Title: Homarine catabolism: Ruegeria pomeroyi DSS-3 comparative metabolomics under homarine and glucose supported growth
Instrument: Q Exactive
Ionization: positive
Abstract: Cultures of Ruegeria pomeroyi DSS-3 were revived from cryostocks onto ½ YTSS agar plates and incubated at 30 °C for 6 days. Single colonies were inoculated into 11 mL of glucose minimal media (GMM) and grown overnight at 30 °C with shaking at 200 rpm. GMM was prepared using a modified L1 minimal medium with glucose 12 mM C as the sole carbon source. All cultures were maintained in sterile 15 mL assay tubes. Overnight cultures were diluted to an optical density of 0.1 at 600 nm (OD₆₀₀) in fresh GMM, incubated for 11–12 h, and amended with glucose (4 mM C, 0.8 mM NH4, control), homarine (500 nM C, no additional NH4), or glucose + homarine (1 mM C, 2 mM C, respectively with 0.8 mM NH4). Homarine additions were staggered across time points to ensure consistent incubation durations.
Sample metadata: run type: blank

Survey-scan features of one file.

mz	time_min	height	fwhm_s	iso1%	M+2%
420.2232	1.38	4.1e5	16	-	-
396.2955	1.40	1.9e6	22	22	-
92.0374	1.40	1.1e6	9	-	-
361.1968	1.40	1.0e6	15	-	-
586.3063	1.40	6.3e5	20	-	-
243.1829	1.40	5.9e5	19	-	-
410.1659	1.40	5.0e5	10	-	-
426.3053	1.40	4.0e5	18	-	-
432.2379	1.40	2.0e5	20	-	-
456.3172	1.40	2.0e5	18	-	-
392.1914	1.41	1.2e7	19	20	3
408.2227	1.41	4.8e6	18	20	3
364.1965	1.41	3.8e6	18	17	3
442.3377	1.41	2.8e6	21	25	-
99.0445	1.41	1.7e6	7	-	-
412.2907	1.41	3.4e5	21	-	-
352.2329	1.41	2.4e5	17	-	-
164.1435	1.41	2.1e5	398	-	-
514.2860	1.43	6.3e6	20	23	5
382.2799	1.43	1.9e6	20	20	-
366.2485	1.43	4.0e5	19	-	-
426.1973	1.43	3.6e5	9	-	-
470.2598	1.43	3.5e5	19	34	-
380.2643	1.43	3.0e5	23	-	-
382.1706	1.43	2.7e5	10	-	-
74.0971	1.44	1.3e6	11	-	-
338.2173	1.44	1.2e6	17	19	-
368.2635	1.44	4.0e5	18	-	-
380.1915	1.44	2.8e5	11	-	-
178.1591	1.44	2.5e5	478	-	-
298.2012	1.44	2.0e5	16	-	-
325.1256	1.44	1.9e5	16	-	-
338.2536	1.46	3.8e6	20	22	3
338.1445	1.46	2.0e6	8	13	-
348.2016	1.46	1.2e6	16	18	-
343.0999	1.46	6.0e5	7	14	-
367.2690	1.46	5.3e5	18	-	-
588.2841	1.46	4.5e5	26	35	-
366.1762	1.46	3.6e5	8	-	-
300.2169	1.46	2.2e5	16	-	-
320.1703	1.47	4.1e7	17	15	2
532.2606	1.47	2.8e5	10	-	-
354.2488	1.47	2.3e5	20	-	-
384.2956	1.49	2.6e6	18	20	-
324.2016	1.49	1.8e6	15	17	-
303.1437	1.49	8.3e5	18	15	-
308.2430	1.49	2.5e5	21	-	-
243.6847	1.49	2.1e5	20	-	-
530.2801	1.49	2.1e5	18	-	-
308.1339	1.50	3.4e5	16	18	-
398.2750	1.50	2.5e5	15	-	-
316.2119	1.52	5.4e6	19	17	3
290.1597	1.52	3.3e5	17	-	-
336.1651	1.52	2.9e5	18	-	-
228.1495	1.52	2.8e5	15	-	-
322.2223	1.52	2.2e5	20	-	-
324.2380	1.54	1.6e6	18	17	-
195.1381	1.54	2.4e5	15	-	-
116.0531	1.54	2.0e5	21	-	-
123.1000	1.55	3.3e5	113	-	-
410.2022	1.55	1.9e5	17	-	-
230.2114	1.57	2.5e5	17	-	-
338.1809	1.58	2.9e6	9	16	2
309.2270	1.58	8.8e5	15	14	-
350.2174	1.58	7.1e5	13	18	-
326.2537	1.58	5.4e5	15	22	-
363.2125	1.58	2.7e5	12	-	-
239.1281	1.58	2.2e5	15	-	-
95.0245	1.58	2.0e5	145	-	-
99.0445	1.60	2.1e6	17	9	-
220.1463	1.60	1.6e6	17	-	-
340.2329	1.60	2.9e5	18	-	-
400.2903	1.60	2.4e5	16	-	-
230.1751	1.61	1.4e6	15	14	-
287.1488	1.61	1.1e6	13	14	-
228.1958	1.61	8.2e5	26	-	-
327.1414	1.61	3.6e5	10	17	-
217.1071	1.61	2.9e5	12	-	-
163.0754	1.61	2.7e5	15	-	-
72.0815	1.61	2.1e5	20	-	-
296.2067	1.61	2.0e5	13	-	-
305.1594	1.61	1.9e5	11	-	-
249.1333	1.63	2.8e6	11	14	-
229.1070	1.63	3.5e5	14	-	-
294.1911	1.63	2.4e5	11	-	-
322.1860	1.64	1.5e6	12	15	4
251.1853	1.64	6.7e5	12	-	-
460.2752	1.64	2.7e5	15	-	-
214.1802	1.64	2.5e5	17	-	-
266.1598	1.66	5.0e6	12	11	1
74.0971	1.66	1.3e6	258	-	-
222.1433	1.66	5.6e5	17	12	-
299.1100	1.66	5.2e5	7	14	-
277.1282	1.66	4.3e5	8	20	-
370.2072	1.66	2.1e5	13	-	-
342.2486	1.66	1.9e5	14	-	-
294.1546	1.67	1.2e6	8	13	-
149.0598	1.67	4.2e5	9	12	-
163.1329	1.67	4.1e5	14	-	-
211.0966	1.67	3.3e5	13	-	-
170.1540	1.67	2.0e5	13	-	-
221.1492	1.67	1.9e5	17	-	-
118.0654	1.69	5.8e5	39	-	-
352.1604	1.69	2.9e5	13	-	-
233.1020	1.69	1.9e5	10	-	-
244.1908	1.71	1.7e6	13	15	-
226.1801	1.71	1.1e6	8	17	-
240.1441	1.71	7.0e5	9	-	-
150.1278	1.71	3.7e5	445	-	-
195.1228	1.71	3.6e5	10	-	-
200.1646	1.72	7.4e5	14	15	-
171.1492	1.72	4.4e5	15	-	-
223.1176	1.72	4.1e5	8	-	-
99.0921	1.72	3.4e5	3	-	-
432.2805	1.74	3.9e5	14	24	-
328.2329	1.74	2.1e5	10	-	-
136.1122	1.75	5.0e5	460	-	-
476.3070	1.75	2.7e5	17	25	-
98.0718	1.77	2.6e6	4	-	-
73.0768	1.77	1.1e6	4	-	-
101.0714	1.77	9.9e5	4	-	-
112.0873	1.77	9.8e5	4	-	-
97.0766	1.77	8.6e5	4	-	-
140.0819	1.77	7.7e5	4	-	-
124.0871	1.77	5.3e5	4	-	-
151.0976	1.77	4.0e5	4	-	-
87.0559	1.77	3.1e5	4	-	-
125.0823	1.77	2.9e5	6	-	-
126.0664	1.77	2.6e5	5	-	-
179.0923	1.77	2.4e5	3	-	-
102.0667	1.77	2.1e5	5	-	-
113.0713	1.77	1.9e5	4	-	-
216.1959	1.78	5.3e5	16	17	-
186.1489	1.78	2.9e5	16	-	-
216.2322	1.78	2.5e5	20	-	-
267.1803	1.78	2.4e5	12	-	-
99.0922	1.80	1.1e6	8	7	-
388.2541	1.80	4.5e5	14	17	-
193.1436	1.80	4.4e5	8	7	-
156.1384	1.83	1.1e6	11	9	-
223.1540	1.83	3.9e5	9	12	-
190.0322	1.86	7.2e5	10	12	5
219.0570	1.86	5.9e5	8	11	-
344.2280	1.86	5.5e5	11	16	-
185.1730	1.86	4.5e5	18	-	-
207.0588	1.86	3.7e5	10	13	-
284.1703	1.86	3.7e5	8	12	-
253.1646	1.86	3.3e5	9	14	-
212.1645	1.86	3.3e5	9	17	-
267.1439	1.86	2.6e5	9	-	-
146.1176	1.86	2.3e5	12	-	-
270.1911	1.86	2.1e5	8	-	-
191.0308	1.87	5.2e5	8	7	-
300.2016	1.91	5.2e5	10	13	23
184.1697	1.92	4.0e6	18	-	-
209.1384	1.95	6.2e5	9	10	13
239.1490	2.01	7.1e5	8	10	-
256.1754	2.01	3.3e5	8	13	-
272.1856	2.03	2.7e6	21	15	1
229.1911	2.03	3.1e5	12	12	-
296.1703	2.03	2.5e5	15	13	-
116.1073	2.03	2.1e5	8	-	-
164.0838	2.09	2.9e5	9	9	37
102.0918	2.11	1.3e6	23	6	-
165.1122	2.11	4.2e5	6	9	-
182.1388	2.11	2.7e5	6	-	-
176.1282	2.11	2.5e5	7	-	-
195.1228	2.12	1.4e7	6	9	1
114.0917	2.12	4.7e6	7	7	-
212.1493	2.12	2.8e6	5	8	2
246.2064	2.12	4.6e5	14	17	-
133.0861	2.12	3.8e5	5	-	-
177.1122	2.12	2.6e5	6	10	-
98.0718	2.14	4.8e5	4	-	-
73.0768	2.14	2.6e5	4	-	-
209.1223	2.14	2.5e5	7	13	-
312.2016	2.14	2.2e5	16	12	-
370.1709	2.16	2.7e5	7	21	-
138.0914	2.17	2.5e5	15	-	-
284.1340	2.19	4.1e5	6	-	-
267.1074	2.19	2.1e5	6	-	-
239.1390	2.20	9.1e5	8	-	-
269.0447	2.20	2.3e5	7	-	-
181.0261	2.20	2.2e5	7	-	-
213.0734	2.22	1.2e6	5	-	-
191.0915	2.22	4.7e5	4	-	-
227.1753	2.22	3.2e5	7	12	-
208.1181	2.22	2.5e5	5	-	-
217.1072	2.22	2.4e5	5	-	-
298.1495	2.22	1.9e5	4	-	-
202.1802	2.23	2.4e7	7	12	1
151.0965	2.23	4.7e6	4	7	1
168.1231	2.23	2.4e6	5	7	9
284.1704	2.23	1.8e6	4	14	-
267.1439	2.23	9.8e5	4	9	-
132.1020	2.23	8.6e5	6	6	-
249.1334	2.23	2.9e5	4	-	-
130.0864	2.23	2.9e5	5	-	-
89.0603	2.23	2.8e5	4	-	-
146.1540	2.23	2.8e5	5	-	-
142.1227	2.23	2.6e5	6	9	-
135.0966	2.23	2.6e5	9	16	-
264.1079	2.23	2.4e5	4	-	-
110.0604	2.23	2.2e5	6	-	-
100.0762	2.25	5.5e5	10	6	-
314.1850	2.25	3.0e5	6	-	-
178.1227	2.28	2.7e5	265	-	-
98.0718	2.31	3.4e5	6	-	-
73.0767	2.31	2.3e5	4	-	-
141.1135	2.31	1.9e5	144	-	-
86.0607	2.36	2.3e5	21	-	-
200.2374	2.41	2.0e6	52	-	-
118.0654	2.42	3.4e5	31	-	-
114.0917	2.46	2.2e5	74	-	-
201.2407	2.49	2.8e5	51	-	-
123.1000	2.64	2.2e5	12	-	-
60.0650	2.74	2.0e5	6	-	-
98.0718	2.86	4.6e5	4	-	-
73.0767	2.86	2.8e5	4	-	-
69.0455	3.05	3.8e5	13	-	-
118.0654	3.05	3.2e5	12	-	-
98.0717	3.08	2.2e6	4	-	-
101.0714	3.08	9.2e5	4	-	-
112.0872	3.08	8.4e5	4	-	-
73.0767	3.08	8.0e5	4	-	-
110.0716	3.08	6.0e5	4	-	-
97.0765	3.08	5.6e5	4	-	-
140.0818	3.08	4.6e5	4	-	-
137.0821	3.08	4.0e5	4	-	-
124.0870	3.08	3.4e5	4	-	-
122.0714	3.08	3.2e5	4	-	-
151.0974	3.08	2.8e5	4	-	-
102.0666	3.08	2.8e5	4	-	-
154.0974	3.08	2.4e5	4	-	-
126.0663	3.08	2.3e5	4	-	-
117.0661	3.08	2.1e5	4	-	-
125.0823	3.08	2.0e5	4	-	-
234.0771	3.13	9.4e5	23	7	5
190.9573	3.33	7.2e5	43	-	-
188.9577	3.43	7.6e5	42	-	-
85.0766	3.48	4.1e5	4	-	-
171.0844	3.54	2.2e6	20	7	1
153.0738	3.55	1.1e6	20	7	-
118.0654	3.59	3.3e5	20	-	-
152.0706	3.66	2.8e5	15	-	-
170.0812	3.68	1.8e6	15	-	-
98.0718	3.76	1.4e6	4	-	-
112.0873	3.76	9.6e5	4	-	-
97.0765	3.76	8.9e5	4	-	-
110.0716	3.76	6.3e5	4	-	-
122.0715	3.76	5.3e5	4	-	-
137.0823	3.76	5.0e5	10	-	-
124.0871	3.76	4.2e5	4	-	-
140.0819	3.76	4.1e5	4	-	-
151.0976	3.76	3.2e5	4	-	-
136.0870	3.76	3.1e5	4	-	-
95.0609	3.76	2.8e5	26	-	-
154.0975	3.76	2.7e5	6	-	-
125.0824	3.76	2.2e5	4	-	-
118.0654	3.84	3.0e5	9	-	-
114.0916	3.87	2.0e5	6	-	-
98.0717	4.05	5.5e5	4	-	-
101.0714	4.05	2.9e5	4	-	-
73.0767	4.05	2.6e5	4	-	-
112.0872	4.05	2.1e5	4	-	-
118.0654	4.06	3.3e5	12	-	-
228.2322	4.08	5.4e5	82	16	-
123.1000	4.08	3.0e5	116	-	-
150.1125	4.10	4.4e5	8	6	-
130.1591	4.13	6.5e6	8	0	-
144.1747	4.13	1.5e6	10	10	-
131.1625	4.13	5.4e5	9	5	-
145.0720	4.13	2.0e5	25	10	-
181.1273	4.14	8.1e5	8	9	-
164.1009	4.14	2.4e5	8	8	-
199.0802	4.17	5.0e5	26	6	-
131.0816	4.21	2.2e5	20	8	-
118.0654	4.25	3.0e5	9	-	-
114.0917	4.25	2.2e5	36	-	-
118.0654	4.35	3.1e5	12	-	-
197.0646	4.49	3.6e5	22	-	-
175.0826	4.54	2.9e5	22	7	-
88.0763	4.57	2.2e6	12	5	-
383.1530	4.68	2.8e5	45	17	-
134.1176	4.77	2.0e5	14	-	-
161.0670	4.85	7.0e5	20	-	-
268.1040	4.88	6.1e6	29	11	1
183.0489	4.88	1.8e6	21	4	-
61.0404	4.88	2.3e5	209	-	-
134.1176	4.90	2.7e5	16	-	-
114.0917	4.90	2.1e5	37	-	-
166.0801	4.91	7.9e5	43	-	-
73.0767	4.96	1.6e6	4	-	-
98.0718	4.96	1.2e6	4	-	-
144.1383	4.96	1.1e6	25	9	-
101.0714	4.96	8.4e5	4	-	-
97.0765	4.96	4.8e5	4	-	-
112.0872	4.96	4.6e5	4	-	-
140.0819	4.96	2.9e5	4	-	-
85.0766	4.96	2.3e5	4	-	-
110.0716	4.96	2.3e5	4	-	-
136.0618	5.05	8.0e5	34	-	-
98.0717	5.07	4.3e5	4	-	-
186.2217	5.11	5.4e5	64	-	-
98.0718	5.13	1.3e6	4	-	-
73.0767	5.13	7.9e5	4	-	-
101.0714	5.13	7.0e5	4	-	-
112.0873	5.13	4.5e5	4	-	-
97.0765	5.13	2.6e5	4	-	-
140.0819	5.13	2.5e5	4	-	-
102.0666	5.13	2.3e5	4	-	-
110.0716	5.13	1.9e5	4	-	-
89.0715	5.13	1.9e5	4	-	-
85.0766	5.15	3.6e5	4	-	-
123.1000	5.26	2.8e5	20	-	-
98.0717	5.37	1.8e6	4	-	-
73.0767	5.37	1.7e6	4	-	-
101.0714	5.37	1.1e6	4	-	-
112.0872	5.37	5.9e5	4	-	-
97.0765	5.37	4.3e5	4	-	-
140.0818	5.37	2.9e5	4	-	-
102.0666	5.37	2.7e5	4	-	-
110.0716	5.37	2.6e5	4	-	-
89.0715	5.37	2.6e5	4	-	-
85.0766	5.37	2.1e5	4	-	-
124.0871	5.37	2.1e5	4	-	-
117.0661	5.37	2.0e5	4	-	-
202.0935	5.46	6.4e5	27	7	-
224.0754	5.49	1.8e6	28	-	-
98.0718	5.60	5.7e5	4	-	-
73.0767	5.60	2.8e5	4	-	-
101.0714	5.60	2.8e5	4	-	-
97.0844	5.62	2.1e5	6	-	-
140.1434	5.68	2.8e5	34	-	-
98.0718	5.74	3.6e5	4	-	-
118.0654	5.75	3.8e5	116	-	-
114.0917	5.75	2.5e5	51	-	-
174.1365	5.79	3.2e5	29	15	-
92.0374	5.88	1.1e6	534	-	-
122.0966	5.89	3.4e6	491	9	-
83.0610	5.91	2.9e6	1000	-	-
101.0713	5.96	3.3e5	6	-	-
98.0718	5.99	1.8e6	4	-	-
73.0767	5.99	1.2e6	4	-	-
97.0845	5.99	9.4e5	15	-	-
112.0873	5.99	6.4e5	4	-	-
110.0717	5.99	2.9e5	7	-	-
124.0872	5.99	2.3e5	5	-	-
102.0666	5.99	2.3e5	4	-	-
125.0823	5.99	2.0e5	4	-	-
87.0559	5.99	2.0e5	10	-	-
144.0843	6.00	2.3e5	21	-	-
98.0907	6.02	3.2e5	24	-	-
199.1270	6.05	3.4e6	22	-	-
138.0550	6.07	1.5e6	26	8	-
97.0845	6.07	1.0e6	7	-	-
140.0677	6.07	5.1e5	24	-	-
141.0737	6.08	1.2e8	27	4	2
142.0800	6.08	3.7e7	27	8	-
200.1337	6.08	1.1e6	22	-	-
147.0917	6.13	2.4e5	328	-	-
97.0845	6.14	8.7e5	7	-	-
276.1958	6.14	8.1e5	521	-	-
269.0969	6.21	2.6e5	28	-	-
114.0917	6.25	2.8e5	65	8	-
61.0404	6.35	3.9e6	16	1	-
102.0666	6.35	2.4e5	17	-	-
121.0722	6.37	2.2e5	14	-	-
118.0654	6.51	3.1e5	9	-	-
141.0738	6.59	5.2e6	4	6	-
98.0718	6.59	2.0e6	4	-	-
142.0801	6.59	1.6e6	4	-	-
73.0767	6.59	9.6e5	4	-	-
101.0714	6.59	8.0e5	4	-	-
112.0873	6.59	7.3e5	4	-	-
97.0765	6.59	5.3e5	4	-	-
110.0716	6.59	4.6e5	4	-	-
140.0819	6.59	4.1e5	4	-	-
124.0871	6.59	2.7e5	4	-	-
117.0662	6.59	2.3e5	4	-	-
122.0715	6.59	2.2e5	4	-	-
126.0664	6.59	2.0e5	4	-	-
151.0975	6.59	1.9e5	4	-	-
255.0812	6.69	7.1e5	20	7	-
98.0718	6.85	1.3e6	4	-	-
101.0714	6.85	7.4e5	4	-	-
73.0767	6.85	6.6e5	4	-	-
112.0873	6.85	3.5e5	4	-	-
102.0666	6.85	2.6e5	4	-	-
140.0819	6.85	2.3e5	4	-	-
296.1077	6.90	1.1e6	29	-	-
226.0910	6.96	6.0e5	22	-	-
90.0919	7.04	9.2e5	15	5	-
145.0720	7.15	2.0e5	18	-	-
196.0806	7.17	5.0e6	21	6	-
174.0986	7.17	2.0e6	17	-	-
212.0545	7.17	2.9e5	17	6	-
132.1020	7.17	2.2e5	19	8	-
197.1224	7.18	1.1e6	29	9	-
114.0665	7.18	2.8e5	17	-	-
